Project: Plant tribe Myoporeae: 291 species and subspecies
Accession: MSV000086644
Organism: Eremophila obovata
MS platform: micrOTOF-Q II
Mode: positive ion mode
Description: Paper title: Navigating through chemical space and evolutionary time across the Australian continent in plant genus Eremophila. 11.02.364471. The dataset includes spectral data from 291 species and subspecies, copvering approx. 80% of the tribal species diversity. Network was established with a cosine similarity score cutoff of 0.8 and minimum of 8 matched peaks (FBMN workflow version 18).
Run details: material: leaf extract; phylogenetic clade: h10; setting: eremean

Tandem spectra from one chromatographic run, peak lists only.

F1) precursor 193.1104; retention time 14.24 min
105.0700	100
119.0850	37
91.0536	31
147.1170	21
81.0692	19
79.0530	18
93.0699	16
107.0854	16
77.0381	15
69.0689	8
103.0529	8
175.1125	8
106.0742	8
117.0708	5
123.0803	5
92.0585	4
121.0990	4
67.0539	4

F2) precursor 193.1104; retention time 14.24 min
105.0699	100
119.0853	39
147.1158	23
91.0540	23
79.0539	20
93.0701	15
81.0708	14
107.0856	13
175.1113	10
69.0694	7
117.0703	6
77.0393	6
178.0981	6
83.0478	6
103.0525	5
132.0933	5
67.0542	5
133.0986	5

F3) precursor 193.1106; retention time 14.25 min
105.0698	100
91.0547	32
119.0859	32
79.0547	19
81.0696	19
147.1187	15
107.0867	13
77.0379	12
93.0703	12
175.1113	9
69.0687	9
117.0653	8
106.0759	7
109.0649	7
178.0981	6
83.0486	5
148.1164	5
123.0792	4

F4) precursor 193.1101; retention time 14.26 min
105.0691	100
119.0856	25
93.0711	20
91.0536	18
107.0847	17
147.1168	16
79.0536	14
81.0706	13
175.1102	10
106.0744	10
69.0696	7
145.0979	6
77.0391	6
67.0523	6
83.0474	5
123.0808	4
117.0761	4
120.0891	4

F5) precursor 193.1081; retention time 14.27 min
105.0696	100
119.0854	37
91.0542	23
147.1180	22
93.0705	21
79.0550	16
107.0838	15
81.0702	14
77.0375	10
123.0793	9
175.1084	9
103.0540	8
117.0669	8
106.0755	7
109.0642	7
67.0519	6
69.0677	6
95.0850	5

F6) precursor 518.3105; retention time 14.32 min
184.0732	100
104.1069	56
500.3145	7
184.1295	6
185.0737	6
198.0695	5

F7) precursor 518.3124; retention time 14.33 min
184.0748	100
104.1073	57
185.0807	8
335.2864	7
500.3135	6

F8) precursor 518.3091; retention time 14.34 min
184.0737	100
104.1071	63
500.3127	15
183.2109	7
335.2813	6
184.1689	5
251.1533	5
258.1364	5

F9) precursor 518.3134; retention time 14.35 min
184.0728	100
104.1084	72
518.3182	45
105.1087	12
86.0976	8
106.1215	5

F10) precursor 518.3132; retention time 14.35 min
184.0730	100
104.1077	90
85.0657	7
251.1909	6
105.1061	6
181.0271	6
351.2772	5
501.3145	5

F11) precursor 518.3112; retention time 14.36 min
184.0731	100
104.1067	73
125.0012	5
186.0867	5
335.2981	4
133.1005	4
139.0848	4
501.3123	3
295.1244	3

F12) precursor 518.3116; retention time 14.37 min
104.1068	100
184.0748	75
500.2968	11
105.1124	7
279.1417	5
291.1843	5
125.0063	5
420.4306	4
138.1355	4

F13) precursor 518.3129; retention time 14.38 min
184.0740	100
104.1074	53
500.2983	9
185.0773	8
105.1125	6
86.0965	6
167.1200	4
251.1577	3
501.3926	3
258.1121	3
411.3227	3

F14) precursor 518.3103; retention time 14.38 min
184.0742	100
104.1076	71
258.1035	12
500.3114	6
105.1101	5
98.9909	5
185.1131	5
265.1756	4
198.9967	4
275.2366	4
86.0964	4
500.3969	3

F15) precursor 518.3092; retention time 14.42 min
184.0740	100
104.1078	62
86.0967	11
500.3194	6
83.0487	5
501.3253	5
355.2511	4
105.1136	4
185.1039	4

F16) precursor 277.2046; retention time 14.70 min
93.0700	100
79.0542	59
107.0860	46
135.1163	26
121.1003	26
91.0537	24
81.0693	22
95.0866	18
67.0530	17
105.0701	15
109.1017	13
69.0717	12
77.0374	11
119.0877	8
83.0846	8
149.1290	8
133.0990	7
147.1132	6

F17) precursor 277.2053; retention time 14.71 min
93.0698	100
79.0543	80
107.0869	46
121.1006	43
95.0848	29
135.1159	28
67.0551	27
91.0540	25
81.0703	22
105.0704	14
119.0872	11
149.1319	11
94.0756	10
69.0683	9
133.1040	9
77.0375	8
109.1016	7
136.1261	7

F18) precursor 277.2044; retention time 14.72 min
93.0702	100
79.0542	61
121.1013	46
107.0863	43
81.0693	28
135.1166	28
67.0551	20
91.0566	20
95.0847	19
105.0719	15
69.0694	12
133.1004	10
149.1331	8
77.0377	8
122.1033	7
109.1000	7
83.0852	7
119.0870	7

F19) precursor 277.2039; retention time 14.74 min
93.0703	100
79.0545	65
107.0861	42
121.1007	32
135.1172	29
81.0706	25
91.0549	24
95.0847	18
67.0539	16
105.0700	13
119.0872	13
149.1319	10
133.0998	9
69.0712	8
109.1030	7
94.0733	6
77.0399	6
80.0601	5

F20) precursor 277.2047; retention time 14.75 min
93.0699	100
79.0537	59
107.0852	46
121.1020	30
135.1178	27
91.0545	21
95.0854	21
81.0707	20
67.0533	15
77.0371	15
105.0702	13
119.0843	10
69.0698	10
133.1009	9
83.0859	7
94.0744	7
149.1325	7
109.1031	6

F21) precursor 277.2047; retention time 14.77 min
93.0704	100
79.0540	72
107.0856	60
121.1012	44
135.1168	33
81.0695	30
95.0851	22
67.0532	22
91.0540	19
119.0849	13
105.0701	12
109.1020	11
69.0710	10
133.1003	10
149.1328	10
77.0380	10
80.0593	9
94.0748	8

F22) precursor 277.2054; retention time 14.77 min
93.0699	100
79.0540	67
107.0851	50
81.0704	32
121.1012	27
135.1164	24
91.0545	20
95.0850	19
67.0543	18
105.0703	14
94.0738	12
77.0387	12
149.1330	12
69.0705	12
109.0988	11
119.0848	9
133.0995	8
83.0851	6

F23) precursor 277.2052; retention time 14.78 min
93.0697	100
79.0543	60
107.0852	43
121.1018	35
135.1178	23
91.0549	23
81.0699	22
95.0865	19
67.0554	18
77.0381	10
109.0988	10
69.0687	9
83.0846	8
94.0738	8
149.1309	7
105.0686	7
133.1004	6
119.0847	5

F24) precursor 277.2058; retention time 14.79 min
93.0705	100
79.0541	67
121.1008	34
107.0860	34
81.0698	31
135.1160	27
95.0856	21
91.0548	20
67.0541	20
105.0683	13
77.0384	10
119.0838	9
133.1011	8
80.0571	8
109.1034	7
83.0858	6
69.0692	6
149.1347	5

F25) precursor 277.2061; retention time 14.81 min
93.0703	100
79.0547	76
107.0856	41
121.1017	33
67.0533	25
91.0537	24
135.1170	23
81.0702	20
95.0846	20
105.0696	14
109.1023	13
69.0694	12
77.0381	11
119.0855	9
83.0861	8
133.1028	8
122.1064	7
149.1325	7

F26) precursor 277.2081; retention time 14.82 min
93.0697	100
79.0540	62
107.0845	36
91.0540	22
121.1024	21
135.1176	21
81.0696	19
95.0859	19
67.0529	18
77.0383	13
109.1019	10
105.0703	9
94.0734	9
83.0842	9
69.0698	8
108.0860	8
122.1045	6
133.1015	5

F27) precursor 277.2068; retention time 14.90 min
93.0703	100
79.0545	62
107.0866	39
121.1005	28
81.0692	27
135.1188	20
91.0547	19
95.0862	19
67.0562	16
133.1017	14
105.0698	12
69.0712	10
77.0372	10
109.1007	10
94.0710	8
83.0852	6
108.0934	6
119.0843	5

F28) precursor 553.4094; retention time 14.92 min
535.4183	100
119.0815	76
145.1006	65
303.2322	63
277.2171	56
339.2734	51
536.4549	49
459.3401	48
93.0710	47
135.1190	45
171.1147	45
275.1987	44
343.2819	44
333.3367	42
417.3085	42
536.3508	42
465.3287	42
332.2659	41

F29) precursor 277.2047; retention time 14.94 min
93.0700	100
79.0543	56
107.0850	36
121.1010	32
81.0697	27
135.1166	21
91.0543	21
95.0860	13
67.0539	13
105.0692	13
94.0738	10
119.0852	9
69.0707	9
77.0398	9
109.1001	9
133.1014	8
83.0864	7
149.1313	6

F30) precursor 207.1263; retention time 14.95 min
164.0830	100
165.0896	40
91.0532	37
119.0843	36
163.0754	30
147.0794	24
93.0706	22
149.0599	21
105.0698	18
81.0692	16
123.0412	16
166.0953	9
67.0585	8
69.0692	8
111.0474	8
135.0774	8
107.0857	8
151.0772	7

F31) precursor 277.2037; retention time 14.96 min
93.0697	100
79.0537	72
107.0859	48
81.0691	37
91.0540	29
121.1020	28
135.1161	27
95.0853	19
67.0536	16
69.0703	14
77.0375	13
105.0714	12
109.1016	11
119.0874	10
94.0738	9
149.1325	8
147.1172	7
83.0859	6

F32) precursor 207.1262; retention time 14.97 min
164.0832	100
165.0904	55
119.0865	31
149.0607	26
163.0754	25
105.0683	21
91.0532	21
147.0789	16
81.0697	11
95.0860	10
79.0569	10
93.0691	10
107.0845	9
111.0418	8
123.0502	7
135.0799	7
151.0768	7
95.0480	6

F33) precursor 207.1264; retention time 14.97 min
164.0826	100
165.0902	68
119.0852	47
149.0602	42
91.0541	26
105.0694	23
163.0774	16
95.0850	15
147.0818	13
81.0688	12
79.0543	12
123.0783	10
93.0710	9
123.0455	9
107.0819	8
103.0545	7
135.0804	7
69.0707	6

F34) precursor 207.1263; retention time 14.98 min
164.0831	100
165.0902	59
119.0851	36
105.0685	24
149.0598	24
91.0542	22
163.0746	20
147.0816	13
123.0438	11
135.0789	10
79.0545	10
95.0846	10
121.0649	9
166.0930	9
93.0705	7
69.0690	6
107.0855	6
77.0375	6

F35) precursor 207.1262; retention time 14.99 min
164.0830	100
165.0918	53
119.0852	32
149.0589	26
163.0766	24
91.0539	22
105.0715	20
147.0802	14
93.0691	13
79.0550	11
95.0839	10
81.0694	10
123.0449	9
117.0675	9
135.0820	9
166.0921	8
107.0845	7
121.0655	6

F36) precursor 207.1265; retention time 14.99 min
164.0833	100
165.0905	68
119.0859	47
149.0611	23
105.0690	22
91.0544	22
147.0802	18
163.0774	18
79.0538	13
93.0693	9
135.0797	9
95.0861	9
69.0704	8
166.0952	8
123.0433	8
107.0848	7
117.0701	7
81.0697	7

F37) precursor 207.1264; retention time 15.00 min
164.0839	100
165.0898	72
119.0863	36
149.0606	27
163.0742	25
91.0542	22
105.0705	22
147.0804	17
123.0444	14
135.0804	13
107.0875	12
79.0533	12
81.0709	11
120.0858	9
93.0718	8
95.0862	8
95.0475	8
67.0548	7

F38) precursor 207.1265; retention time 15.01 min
164.0833	100
165.0900	68
119.0856	43
91.0548	29
149.0596	28
163.0745	25
105.0694	19
147.0794	15
123.0417	15
93.0698	11
95.0856	10
117.0683	10
135.0796	10
79.0541	10
111.0424	9
69.0691	9
81.0688	8
107.0839	8

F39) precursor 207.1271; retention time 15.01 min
164.0830	100
165.0913	60
119.0859	35
149.0602	29
105.0693	22
91.0538	22
163.0775	18
81.0692	13
147.0799	12
95.0844	10
123.0434	10
93.0700	10
135.0811	9
79.0540	8
150.0621	6
117.0685	6
166.0911	6
111.0446	6

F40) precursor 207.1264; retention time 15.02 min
164.0829	100
165.0908	70
119.0861	41
149.0601	38
91.0539	27
163.0757	27
147.0807	26
105.0693	24
135.0791	15
81.0700	13
95.0859	13
123.0449	12
79.0544	12
107.0860	10
117.0678	10
93.0708	10
81.0328	8
95.0498	8

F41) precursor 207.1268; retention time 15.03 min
164.0831	100
165.0896	70
119.0856	44
149.0592	36
163.0759	32
91.0549	27
147.0808	22
105.0697	22
93.0704	16
81.0703	15
95.0854	14
79.0547	12
135.0785	11
123.0445	10
123.0798	10
107.0854	7
111.0425	7
137.0942	6

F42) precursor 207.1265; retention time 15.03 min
164.0829	100
165.0907	56
119.0863	40
149.0601	29
163.0748	27
91.0542	26
105.0698	23
147.0799	20
93.0690	16
81.0694	13
135.0801	13
123.0427	11
79.0551	10
95.0862	9
107.0890	9
67.0542	8
95.0489	8
117.0692	8

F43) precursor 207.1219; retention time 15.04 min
164.0829	100
165.0896	72
119.0849	43
163.0741	31
149.0610	27
105.0702	26
91.0541	26
147.0792	19
135.0798	14
95.0863	14
69.0693	13
81.0697	13
117.0686	12
79.0528	12
93.0685	10
123.0446	10
107.0857	9
133.1013	9

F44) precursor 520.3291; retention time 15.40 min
184.0736	100
104.1069	58
185.0773	6
165.1666	6
277.1754	6
105.1132	6
125.0166	6
95.0857	5
385.2894	5

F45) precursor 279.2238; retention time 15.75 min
81.0689	100
67.0541	75
95.0870	66
109.1009	31
79.0547	15
121.1009	13
107.0843	11
135.1203	9
149.1349	9
65.0368	7
96.0941	6
119.0839	5
69.0664	5
97.0604	5
85.0639	5
131.0866	5

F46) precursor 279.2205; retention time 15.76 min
81.0701	100
67.0535	96
95.0849	91
109.1019	38
123.1188	15
79.0528	13
121.1022	12
119.0854	11
131.0836	11
96.0866	10
173.1327	10
93.0692	9
69.0686	9
91.0528	8
107.0882	7
135.1155	6
137.1163	6
133.1002	6

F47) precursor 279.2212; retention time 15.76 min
67.0548	100
81.0704	91
95.0855	86
109.1014	28
93.0697	13
96.0909	12
123.1165	10
131.0851	9
135.1141	9
121.0991	9
79.0537	9
137.1332	8
69.0691	7
107.0842	6
85.0658	6
145.1033	6
91.0539	5
117.0663	5

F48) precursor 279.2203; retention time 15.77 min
81.0702	100
95.0864	87
67.0547	80
109.1009	29
123.1161	11
79.0554	10
137.1332	10
121.1043	8
69.0702	8
93.0700	8
68.0604	7
135.1150	6
91.0534	5
119.0827	5
96.0871	5
123.0887	5
107.0853	4
83.0856	4

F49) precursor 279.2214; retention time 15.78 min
81.0691	100
67.0543	90
95.0856	87
109.1017	27
79.0520	15
93.0705	10
69.0680	10
123.1185	9
68.0608	8
131.0860	7
133.1011	7
107.0856	7
121.1023	7
119.0863	7
159.1212	6
96.0892	5
82.0728	5
163.1476	4

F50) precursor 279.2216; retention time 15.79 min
95.0854	100
81.0703	95
67.0548	82
109.1013	25
79.0543	12
93.0705	11
107.0858	9
123.1180	9
149.1292	8
96.0912	7
121.1028	7
68.0568	6
69.0704	6
137.1326	6
82.0726	6
135.1163	6
119.0868	5
97.0637	5

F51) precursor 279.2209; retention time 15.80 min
81.0696	100
67.0536	81
95.0852	80
109.1008	21
123.1176	13
107.0864	12
83.0840	11
82.0737	10
79.0556	8
93.0692	8
69.0703	7
135.1199	7
137.1294	6
159.1212	5
121.1002	5
149.1315	5
65.0394	4
109.0648	4

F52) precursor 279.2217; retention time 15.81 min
81.0698	100
67.0541	71
95.0856	65
109.1019	20
93.0685	12
123.1142	10
121.1010	8
107.0864	7
137.1303	7
79.0574	7
91.0550	7
135.1186	6
149.1295	6
173.1333	6
69.0694	5
96.0896	5
65.0390	4
71.0506	4

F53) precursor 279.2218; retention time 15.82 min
95.0853	100
81.0698	95
67.0544	73
109.1013	24
107.0831	14
79.0538	11
69.0690	9
93.0678	9
123.1175	9
83.0854	8
96.0854	8
121.0990	6
147.1151	6
137.1331	6
133.1016	6
149.1340	6
91.0539	6
82.0734	6

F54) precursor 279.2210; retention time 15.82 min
81.0697	100
95.0856	85
67.0547	77
93.0702	18
109.1032	15
123.1158	13
107.0849	9
135.1197	8
137.1301	8
79.0556	7
121.1013	7
82.0734	6
68.0560	6
96.0892	5
149.1327	5
83.0868	4
69.0701	4
131.0880	4

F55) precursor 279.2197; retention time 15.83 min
95.0861	100
81.0703	93
67.0545	65
109.1025	21
123.1191	11
79.0547	11
93.0697	10
96.0881	10
121.1023	9
83.0833	8
68.0563	8
107.0859	7
149.1333	6
69.0712	6
131.0887	5
85.0633	5
147.1163	5
135.1156	4

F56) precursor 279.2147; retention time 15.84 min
81.0702	100
95.0863	86
67.0547	81
109.1006	20
107.0869	16
93.0707	15
123.1135	10
82.0751	9
96.0884	9
79.0540	9
68.0556	7
137.1348	7
131.0860	6
83.0847	5
69.0720	5
173.1367	5
97.1015	5
135.1157	4

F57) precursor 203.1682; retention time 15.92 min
105.0700	100
119.0862	46
147.1166	45
133.1021	44
95.0847	35
91.0538	28
79.0546	27
67.0537	25
93.0708	21
161.1301	20
81.0712	20
109.1011	17
159.1149	12
135.1193	12
131.0858	11
134.1039	11
69.0682	10
121.0991	10

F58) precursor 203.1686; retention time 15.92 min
105.0708	100
119.0865	54
91.0541	52
147.1170	50
79.0532	33
133.1014	31
93.0711	28
81.0702	28
109.0998	23
95.0865	22
161.1306	19
67.0539	18
107.0859	16
148.1173	13
121.0981	13
106.0746	11
92.0576	10
134.1056	10

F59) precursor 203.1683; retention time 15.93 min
105.0705	100
119.0855	54
147.1172	53
133.1005	45
91.0547	30
81.0693	27
95.0855	22
109.1007	22
67.0537	19
107.0851	17
161.1322	17
93.0702	15
121.1031	14
120.0876	13
106.0759	12
69.0696	11
131.0852	11
79.0547	10

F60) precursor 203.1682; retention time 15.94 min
105.0705	100
91.0537	58
147.1181	51
133.1007	49
119.0864	46
95.0858	33
109.1021	21
93.0704	20
81.0702	19
79.0547	18
67.0546	17
161.1308	17
107.0867	16
69.0691	15
106.0737	13
121.1027	12
120.0901	11
117.0710	10
